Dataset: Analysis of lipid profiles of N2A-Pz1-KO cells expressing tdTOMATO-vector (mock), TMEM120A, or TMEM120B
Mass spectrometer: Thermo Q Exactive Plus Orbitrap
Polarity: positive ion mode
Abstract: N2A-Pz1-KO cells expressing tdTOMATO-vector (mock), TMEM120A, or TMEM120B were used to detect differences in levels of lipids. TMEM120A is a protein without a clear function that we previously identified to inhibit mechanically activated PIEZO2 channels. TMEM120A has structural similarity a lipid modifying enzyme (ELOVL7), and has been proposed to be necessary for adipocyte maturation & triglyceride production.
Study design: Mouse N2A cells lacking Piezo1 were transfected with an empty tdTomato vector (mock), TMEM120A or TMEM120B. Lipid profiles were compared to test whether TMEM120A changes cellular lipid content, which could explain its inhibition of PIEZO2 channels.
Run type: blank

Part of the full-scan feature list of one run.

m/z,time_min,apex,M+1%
491.4072,14.10,2.8e4,-
690.6860,14.10,2.5e4,-
997.3088,14.10,2.5e4,-
545.4212,14.10,2.4e4,-
491.4430,14.10,2.3e4,-
608.5239,14.10,2.0e4,-
370.2947,14.10,2.0e4,-
618.9794,14.10,1.9e4,-
310.2218,14.10,1.8e4,-
314.3411,14.10,1.8e4,-
410.3471,14.10,1.4e4,-
589.5658,14.11,5.0e4,-
563.4641,14.11,3.8e4,-
771.5713,14.11,2.6e4,-
311.2939,14.11,1.9e4,-
722.5090,14.11,1.7e4,-
435.4556,14.11,1.6e4,-
494.4108,14.11,1.6e4,-
632.5606,14.11,1.4e4,-
810.5970,14.12,4.7e4,-
497.5115,14.12,3.5e4,-
470.4562,14.12,2.9e4,-
730.2166,14.12,2.8e4,-
533.4901,14.12,2.2e4,-
527.3910,14.12,1.7e4,-
482.4926,14.13,4.8e4,-
754.5729,14.13,3.9e4,-
731.2164,14.13,3.5e4,107
466.4693,14.13,3.1e4,-
435.4190,14.13,2.0e4,-
354.2481,14.13,1.4e4,-
566.4772,14.14,5.0e4,-
778.5883,14.14,5.0e4,54
705.5265,14.14,2.5e4,-
310.2301,14.14,2.0e4,-
305.2509,14.14,2.0e4,-
615.4989,14.14,1.6e4,-
528.5344,14.15,5.6e4,-
770.5690,14.15,4.7e4,-
815.6335,14.15,2.8e4,-
